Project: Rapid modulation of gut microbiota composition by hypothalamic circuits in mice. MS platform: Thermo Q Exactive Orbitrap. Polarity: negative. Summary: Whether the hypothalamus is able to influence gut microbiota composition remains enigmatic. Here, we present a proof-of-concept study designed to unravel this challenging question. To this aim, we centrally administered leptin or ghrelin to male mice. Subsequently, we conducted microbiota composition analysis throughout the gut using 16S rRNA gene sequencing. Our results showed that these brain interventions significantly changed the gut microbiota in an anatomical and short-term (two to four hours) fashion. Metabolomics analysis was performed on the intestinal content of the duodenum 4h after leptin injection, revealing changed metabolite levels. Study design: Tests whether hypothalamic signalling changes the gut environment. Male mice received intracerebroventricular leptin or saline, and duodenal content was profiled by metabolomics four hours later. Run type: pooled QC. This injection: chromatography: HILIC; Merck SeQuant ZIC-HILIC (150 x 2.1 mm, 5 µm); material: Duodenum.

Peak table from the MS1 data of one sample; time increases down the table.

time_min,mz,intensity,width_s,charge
30.16,134.049,1.9e5,19,-
30.16,121.953,3.2e4,136,-
30.16,144.047,2.6e4,26,-
30.16,129.937,1.9e4,26,-
30.22,229.013,5.6e4,97,-
30.22,197.023,3.5e4,71,-
30.27,141.032,3.1e4,135,-
30.27,122.977,2.6e4,65,-
30.27,133.997,2.5e4,61,-
30.33,94.926,4.8e5,125,-
30.33,91.991,5.0e4,13,-
30.33,112.897,4.1e4,58,-
30.33,295.820,2.3e4,42,-
30.33,201.984,2.2e4,36,-
30.33,331.919,2.2e4,26,-
30.33,374.881,2.0e4,23,-
30.38,182.983,4.0e5,49,-
30.38,228.985,2.3e5,157,-
30.38,253.835,3.9e4,100,-
30.38,215.033,3.2e4,71,-
30.38,213.000,2.6e4,32,-
30.38,363.835,2.2e4,39,-
30.38,142.983,1.6e4,29,-
30.43,229.086,3.4e4,42,-
30.43,94.012,3.2e4,32,-
30.43,151.052,2.6e4,26,-
30.49,83.026,4.2e5,135,-
30.49,183.001,1.1e5,29,-
30.49,182.922,6.0e4,104,-
30.49,132.988,2.2e4,52,-
30.49,191.021,1.9e4,45,-
30.54,182.998,3.2e5,42,-
30.54,150.002,4.2e4,29,-
30.54,185.057,3.4e4,65,-
30.54,121.042,3.3e4,135,-
30.54,91.023,3.0e4,33,-
30.54,99.927,2.7e4,39,-
30.54,154.920,2.4e4,78,-
30.54,87.004,2.3e4,36,-
30.54,164.012,2.2e4,42,-
30.54,189.078,2.2e4,36,-
30.54,127.005,2.0e4,33,-
30.54,160.063,1.6e4,29,-
30.60,183.005,1.2e5,39,-
30.60,200.932,3.4e4,114,-
30.60,144.031,2.7e4,97,-
30.60,186.043,2.4e4,39,-
30.60,117.057,2.0e4,23,-
30.65,174.965,2.4e4,78,-
30.65,177.031,2.2e4,49,-
30.65,147.021,2.1e4,65,-
30.71,164.892,2.8e4,26,-
30.71,94.973,2.1e4,36,-
30.76,72.943,1.2e5,94,-
30.76,226.817,2.1e4,46,-
30.76,201.125,1.9e4,81,-
30.81,182.982,4.5e5,52,-
30.81,90.981,1.5e5,23,-
30.81,155.011,3.2e4,62,-
30.81,148.030,3.1e4,97,-
30.87,90.997,8.2e4,23,-
30.87,182.969,3.8e4,33,-
30.87,144.047,2.4e4,58,-
30.87,161.915,1.9e4,88,-
30.92,66.010,4.3e5,33,-
30.92,132.022,2.7e4,52,-
30.92,227.093,2.3e4,23,-
30.92,177.914,2.2e4,26,-
30.92,145.925,2.2e4,68,-
30.98,112.983,4.8e4,23,-
30.98,113.026,2.9e4,84,-
30.98,193.980,2.5e4,39,-
30.98,120.929,2.1e4,36,-
30.98,167.997,2.1e4,91,-
31.03,137.968,2.9e4,55,-
31.03,90.010,2.5e4,71,-
31.03,125.026,2.5e4,36,-
31.08,137.000,7.1e4,88,-
31.08,228.903,4.1e4,36,-
31.08,187.062,2.8e4,107,-
31.14,182.982,4.1e5,62,-
31.14,203.057,2.2e4,26,-
31.14,208.845,2.2e4,26,-
31.14,178.052,2.0e4,26,-
31.14,450.286,1.9e4,26,-
31.14,169.088,1.7e4,29,-
31.19,82.972,4.8e5,29,-
31.19,112.992,6.1e4,23,-
31.19,208.986,3.2e4,107,-
31.19,90.988,2.5e4,42,-
31.19,166.834,2.4e4,55,-
31.19,121.948,2.3e4,26,-
31.19,109.017,2.3e4,42,-
31.19,267.021,2.1e4,32,-
31.19,130.088,1.8e4,52,-
31.25,146.029,2.7e4,42,-
31.25,127.053,2.0e4,36,-
31.30,119.987,2.4e4,84,-
31.30,94.012,2.4e4,78,-
31.30,147.017,1.9e4,26,-
31.30,164.945,1.8e4,29,-
31.35,186.043,2.9e4,26,-
31.35,266.151,2.5e4,36,-
31.35,137.012,2.5e4,159,-
31.35,191.108,2.5e4,49,-
31.35,128.996,2.4e4,104,-
31.41,157.873,3.2e4,45,-
31.41,115.041,2.4e4,32,-
31.41,307.873,2.1e4,36,-
31.46,66.010,4.1e5,26,-
31.46,112.991,7.0e4,45,-
31.46,155.000,3.1e4,104,-
31.46,133.997,2.8e4,81,-
31.46,201.078,2.5e4,42,-
31.46,101.025,2.4e4,49,-
31.46,189.078,2.3e4,62,-
31.52,182.998,3.3e5,107,-
31.52,63.993,1.0e5,140,-
31.52,140.011,6.1e4,39,-
31.52,134.977,4.4e4,29,-
31.52,150.002,4.3e4,110,-
31.52,141.032,3.3e4,75,-
31.52,329.923,3.1e4,71,-
31.52,172.099,3.0e4,39,-
31.52,190.027,2.3e4,16,-
31.52,205.037,2.3e4,29,-
31.57,83.025,4.7e5,75,1
31.57,94.017,3.2e4,114,-
31.57,99.010,2.5e4,29,-
31.57,185.057,2.5e4,52,-
31.57,245.947,1.9e4,20,-
31.57,146.022,1.7e4,49,-
31.63,82.972,4.9e5,26,-
31.63,182.982,4.2e5,75,-
31.63,150.032,3.7e4,75,-
31.63,350.125,2.7e4,88,-
31.63,201.998,2.7e4,62,-
31.63,164.073,2.6e4,68,-
31.63,423.276,2.5e4,45,-
31.63,170.978,2.4e4,29,-
31.63,204.974,2.2e4,19,-
31.63,141.869,2.0e4,36,-
31.63,374.880,1.7e4,58,-
31.68,90.981,1.6e5,71,-
31.68,61.986,8.1e4,23,-
31.68,146.961,6.4e4,32,-
31.68,112.983,6.4e4,75,-
31.68,129.938,3.1e4,104,-
31.68,200.032,3.1e4,104,-
31.68,182.959,3.0e4,114,-
31.68,313.099,2.5e4,88,-
31.68,327.233,2.4e4,20,-
31.68,148.045,2.4e4,32,-
31.68,183.018,2.4e4,26,-
31.68,182.964,2.4e4,58,-
31.73,103.041,3.4e4,78,-
31.73,160.016,1.5e4,45,-
31.79,66.010,4.2e5,26,-
31.79,177.042,3.2e4,45,-
31.79,201.802,2.7e4,23,-
31.79,143.036,2.7e4,55,-
31.79,193.980,2.5e4,23,-
31.79,295.228,2.0e4,23,-
31.84,137.000,7.2e4,32,-
31.84,224.042,3.2e4,65,-
31.84,204.042,2.4e4,29,-
31.84,167.011,2.2e4,23,-
31.95,140.011,6.4e4,39,-
31.95,149.989,4.3e4,139,-
31.95,348.869,2.4e4,42,-
31.95,467.301,1.9e4,26,-
32.00,83.026,4.2e5,32,-
32.00,140.987,6.5e4,55,-
32.00,126.982,2.4e4,62,-
32.06,228.979,7.0e4,32,-
32.06,182.926,3.6e4,49,-
32.06,133.993,2.5e4,58,-
32.06,183.010,2.4e4,68,-
32.06,128.930,2.4e4,65,-
32.06,206.022,2.1e4,32,-
32.06,187.109,2.0e4,23,-
32.06,780.165,2.0e4,26,-
32.11,119.950,4.7e4,29,-
32.11,216.881,2.9e4,42,-
32.11,193.088,2.8e4,32,-
32.11,144.031,2.8e4,23,-
32.11,180.034,2.6e4,52,-
32.11,266.151,2.6e4,29,-
32.11,132.022,2.0e4,23,-
32.11,165.057,1.8e4,19,-
32.16,307.873,2.3e4,29,-
32.16,121.953,1.9e4,16,-
32.22,252.942,2.5e4,42,-
32.22,239.004,2.0e4,23,-
32.22,142.016,1.9e4,32,-
32.27,101.982,3.2e4,175,-
32.27,119.987,3.1e4,45,-
32.33,148.016,2.1e4,29,-
32.38,137.000,6.2e4,20,-
32.38,224.041,2.0e4,26,-
